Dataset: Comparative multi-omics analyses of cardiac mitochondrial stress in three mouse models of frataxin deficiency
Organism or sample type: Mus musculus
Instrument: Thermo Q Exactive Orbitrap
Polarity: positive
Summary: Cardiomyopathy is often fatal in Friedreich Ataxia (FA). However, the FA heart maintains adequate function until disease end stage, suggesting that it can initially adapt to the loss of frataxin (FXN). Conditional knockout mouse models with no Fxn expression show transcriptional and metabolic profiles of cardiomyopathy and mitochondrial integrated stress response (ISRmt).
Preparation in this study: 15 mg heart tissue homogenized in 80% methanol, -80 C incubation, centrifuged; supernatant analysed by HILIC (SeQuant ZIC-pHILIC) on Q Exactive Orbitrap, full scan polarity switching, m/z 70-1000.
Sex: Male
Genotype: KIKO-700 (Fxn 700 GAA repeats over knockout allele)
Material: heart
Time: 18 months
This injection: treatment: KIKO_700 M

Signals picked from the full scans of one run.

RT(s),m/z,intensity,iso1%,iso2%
618,153.077,6.1e4,-,-
618,136.076,5.8e4,-,-
618,259.191,5.6e4,-,-
618,195.123,5.5e4,-,-
618,372.073,5.1e4,-,-
618,120.056,4.9e4,-,-
618,185.056,4.7e4,-,-
618,239.139,4.6e4,-,-
618,85.028,4.4e4,-,-
618,185.022,4.3e4,-,-
618,168.123,3.9e4,-,-
618,218.103,3.8e4,-,-
618,163.050,3.6e4,-,-
618,111.027,3.2e4,-,-
619,485.072,3.4e5,-,-
619,610.086,2.4e5,-,-
619,413.998,2.0e5,-,-
619,735.102,1.4e5,-,-
619,775.076,1.3e5,-,-
619,648.064,1.2e5,-,-
619,144.102,9.4e4,-,-
619,360.057,7.2e4,-,-
619,162.055,6.5e4,-,-
619,136.022,5.8e4,-,-
619,157.134,5.7e4,-,-
619,112.087,5.7e4,-,-
619,230.186,5.5e4,-,-
619,165.114,5.4e4,-,-
619,207.078,5.1e4,-,-
619,177.066,4.7e4,-,-
619,163.072,4.6e4,-,-
619,150.058,4.2e4,-,-
619,134.071,4.2e4,-,-
619,119.061,3.8e4,-,-
620,101.071,1.9e5,-,-
620,164.092,1.3e5,-,-
620,395.025,1.1e5,-,-
620,92.017,9.9e4,-,-
620,113.071,9.3e4,-,-
620,198.124,6.8e4,-,-
620,322.107,6.6e4,-,-
620,186.185,6.1e4,-,-
620,159.100,5.1e4,-,-
620,137.059,4.9e4,-,-
620,115.073,4.7e4,-,-
620,98.060,2.9e4,-,-
620,282.119,2.7e4,-,-
622,131.118,7.2e4,-,-
622,251.185,3.6e4,-,-
623,349.118,2.5e5,-,-
623,330.010,2.5e5,-,-
623,219.098,1.5e5,-,-
623,199.181,1.1e5,-,-
623,185.165,1.1e5,-,-
623,947.131,1.0e5,-,-
623,884.625,9.7e4,-,-
623,182.081,8.4e4,-,-
623,190.108,8.2e4,-,-
623,213.160,7.4e4,-,-
623,204.996,3.7e4,-,-
624,230.045,2.6e5,-,-
624,114.055,1.9e5,-,-
624,189.031,1.8e5,-,-
624,769.123,1.7e5,-,-
624,287.049,1.7e5,-,-
624,314.033,1.2e5,-,-
624,151.087,9.8e4,-,-
624,110.060,9.7e4,-,-
624,524.051,4.2e4,-,-
625,126.051,2.3e5,-,-
625,138.066,1.9e5,-,-
625,270.010,1.6e5,-,-
625,822.117,1.5e5,-,-
625,645.104,1.5e5,-,-
625,190.119,1.2e5,-,-
625,398.021,1.2e5,-,-
626,130.061,1.7e5,-,-
626,345.079,1.5e5,-,-
626,273.019,1.3e5,-,-
626,95.024,1.2e5,-,-
626,705.615,1.1e5,-,-
626,759.610,6.6e4,-,-
626,768.624,6.6e4,-,-
626,110.007,5.7e4,-,-
627,697.103,2.9e5,60,-
627,688.588,7.1e4,-,-
629,102.066,2.5e5,-,-
629,505.059,2.0e5,-,-
629,130.022,1.9e5,-,-
629,770.120,1.5e5,-,-
629,255.028,1.4e5,-,-
629,831.629,8.9e4,-,-
629,83.453,4.5e4,-,-
630,380.112,3.4e5,-,-
630,111.055,2.8e5,-,-
630,144.048,2.4e5,-,-
630,166.087,1.6e5,-,-
630,102.091,7.4e4,-,-
631,167.041,3.5e5,-,-
631,168.048,3.2e5,-,-
631,447.347,2.2e5,-,-
631,144.047,2.1e5,-,-
631,239.081,1.8e5,-,-
631,895.135,1.8e5,-,-
631,260.136,1.6e5,-,-
631,960.670,7.4e4,-,-
632,395.074,2.3e5,-,-
632,139.050,1.6e5,-,-
632,258.064,1.6e5,-,-
632,399.102,7.8e4,-,-
632,71.902,7.6e4,-,-
632,71.902,3.1e4,-,-
633,240.054,2.1e5,-,-
634,151.097,1.6e5,-,-
634,128.107,1.4e5,-,-
634,120.056,6.9e4,-,-
634,75.031,5.7e4,-,-
636,146.081,3.3e5,-,-
636,202.123,2.8e5,-,-
636,384.090,2.2e5,-,-
636,138.067,2.1e5,-,-
636,959.671,2.0e5,-,-
636,171.095,1.7e5,-,-
636,274.092,1.6e5,-,-
637,216.063,3.4e5,-,-
637,130.061,1.7e5,-,-
637,112.039,1.2e5,-,-
637,119.060,8.7e4,-,-
638,114.071,2.8e5,-,-
638,87.044,2.7e5,-,-
638,147.057,2.3e5,-,-
638,147.096,2.3e5,-,-
638,543.175,2.2e5,-,-
638,174.128,1.9e5,-,-
638,389.346,1.5e5,-,-
638,179.064,1.2e5,-,-
638,130.034,9.2e4,-,-
638,107.070,4.0e4,-,-
638,84.058,3.5e4,-,-
639,86.060,2.6e5,-,-
639,810.134,1.4e5,-,-
639,134.081,1.4e5,-,-
639,228.232,1.3e5,-,-
639,310.038,1.3e5,-,-
639,100.051,1.3e5,-,-
639,574.096,1.1e5,-,-
639,169.080,8.5e4,-,-
639,190.050,7.6e4,-,-
640,194.118,2.4e5,-,-
640,154.134,2.0e5,-,-
640,668.190,1.5e5,-,-
640,195.032,1.4e5,-,-
640,230.140,1.2e5,-,-
640,310.114,1.1e5,-,-
640,392.288,1.1e5,-,-
640,793.205,8.6e4,-,-
640,182.081,7.8e4,-,-
640,241.228,7.8e4,-,-
640,168.077,7.5e4,-,-
640,140.034,7.4e4,-,-
640,203.223,6.2e4,-,-
640,120.081,5.5e4,-,-
642,229.155,2.5e5,-,-
642,185.165,1.0e5,-,-
642,200.023,9.6e4,-,-
642,166.051,8.9e4,-,-
642,127.062,8.5e4,-,-
642,149.077,5.7e4,-,-
642,226.050,5.0e4,-,-
643,544.104,1.4e5,-,-
643,794.132,1.3e5,-,-
643,182.032,1.2e5,-,-
643,279.094,1.1e5,-,-
643,419.088,1.0e5,-,-
643,775.075,1.0e5,-,-
643,223.058,9.4e4,-,-
643,273.108,9.1e4,-,-
643,435.052,8.4e4,-,-
643,167.082,7.6e4,-,-
643,252.144,7.6e4,-,-
643,208.075,7.3e4,-,-
643,333.086,6.0e4,-,-
643,187.108,5.8e4,-,-
643,159.100,5.7e4,-,-
643,147.511,5.0e4,-,-
643,259.191,4.9e4,-,-
643,345.140,4.8e4,-,-
644,104.107,2.2e5,-,-
644,508.106,1.3e5,-,-
644,146.166,1.2e5,-,-
644,201.054,1.1e5,-,-
644,225.072,9.3e4,-,-
644,215.223,8.6e4,-,-
644,358.198,8.3e4,-,-
644,354.286,8.1e4,-,-
644,131.118,6.8e4,-,-
644,183.087,6.7e4,-,-
644,73.900,6.1e4,-,-
644,116.107,5.5e4,-,-
644,165.066,5.3e4,-,-
